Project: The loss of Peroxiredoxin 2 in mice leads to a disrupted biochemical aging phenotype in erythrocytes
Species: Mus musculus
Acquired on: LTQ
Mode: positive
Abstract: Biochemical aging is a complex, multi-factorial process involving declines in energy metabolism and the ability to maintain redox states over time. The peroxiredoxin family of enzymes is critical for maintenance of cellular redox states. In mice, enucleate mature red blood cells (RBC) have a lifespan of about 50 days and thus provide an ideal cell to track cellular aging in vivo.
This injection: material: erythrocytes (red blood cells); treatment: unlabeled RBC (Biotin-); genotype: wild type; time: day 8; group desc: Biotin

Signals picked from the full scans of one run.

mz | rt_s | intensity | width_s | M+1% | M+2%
666.2 | 373 | 1.2e5 | 2 | 42 | 19
391.0 | 374 | 1.8e5 | 12 | - | -
423.0 | 374 | 4.3e5 | 3 | 34 | 14
827.4 | 374 | 1.2e5 | 3 | - | -
422.4 | 374 | 1.1e5 | 4 | - | -
354.2 | 375 | 8.8e5 | 16 | - | -
853.4 | 375 | 3.7e5 | 4 | - | -
435.6 | 375 | 3.3e5 | 3 | 28 | 18
434.3 | 375 | 2.6e5 | 3 | - | -
186.9 | 375 | 1.5e5 | 9 | - | -
856.5 | 375 | 1.3e5 | 2 | - | -
835.0 | 375 | 1.0e5 | 5 | 64 | -
852.7 | 375 | 3.9e5 | 2 | - | -
857.4 | 375 | 2.1e5 | 3 | 69 | -
477.9 | 375 | 1.2e5 | 3 | - | -
807.4 | 375 | 9.7e4 | 3 | - | -
419.1 | 376 | 1.6e6 | 4 | 26 | 7
853.7 | 376 | 5.2e5 | 3 | 68 | -
829.5 | 376 | 3.7e5 | 3 | 50 | -
435.0 | 376 | 2.3e5 | 3 | - | -
858.9 | 376 | 1.5e5 | 4 | 53 | -
441.3 | 376 | 1.2e5 | 4 | 41 | 24
198.9 | 376 | 3.1e5 | 21 | - | -
418.5 | 376 | 1.8e5 | 2 | - | -
101.2 | 376 | 1.1e5 | 16 | - | -
207.9 | 376 | 1.1e5 | 13 | - | -
764.3 | 376 | 1.1e5 | 2 | 53 | 19
433.3 | 376 | 9.9e4 | 4 | - | -
164.9 | 376 | 4.8e5 | 6 | - | -
828.7 | 376 | 2.0e5 | 4 | - | -
196.8 | 377 | 2.4e5 | 17 | - | -
811.0 | 377 | 1.3e5 | 2 | - | -
102.2 | 377 | 4.6e5 | 24 | - | -
166.1 | 377 | 1.1e5 | 33 | - | -
167.0 | 378 | 1.6e5 | 48 | - | -
204.1 | 378 | 1.2e5 | 9 | - | -
198.1 | 378 | 1.7e5 | 20 | - | -
410.6 | 378 | 1.4e5 | 6 | - | -
324.3 | 379 | 1.4e5 | 15 | 36 | -
246.0 | 379 | 1.0e5 | 6 | - | -
394.4 | 379 | 2.1e5 | 6 | - | -
336.7 | 380 | 1.3e5 | 4 | - | -
336.8 | 381 | 9.8e4 | 8 | - | -
411.1 | 381 | 1.3e5 | 5 | - | -
185.1 | 381 | 9.5e4 | 23 | - | -
184.1 | 381 | 9.5e4 | 16 | - | -
135.1 | 382 | 1.7e5 | 18 | - | -
152.1 | 382 | 1.1e5 | 39 | - | -
195.2 | 383 | 2.2e5 | 5 | - | -
151.1 | 384 | 2.3e5 | 22 | - | -
411.5 | 384 | 1.1e5 | 6 | - | -
169.1 | 384 | 1.3e5 | 36 | - | -
195.8 | 385 | 1.1e6 | 14 | - | -
182.0 | 385 | 1.0e5 | 47 | - | -
150.1 | 387 | 1.1e5 | 23 | - | -
164.0 | 388 | 2.2e5 | 21 | - | -
168.1 | 390 | 1.1e5 | 42 | - | -
394.4 | 392 | 1.1e5 | 3 | - | -
195.2 | 393 | 1.6e5 | 2 | - | -
209.8 | 398 | 1.7e5 | 29 | - | -
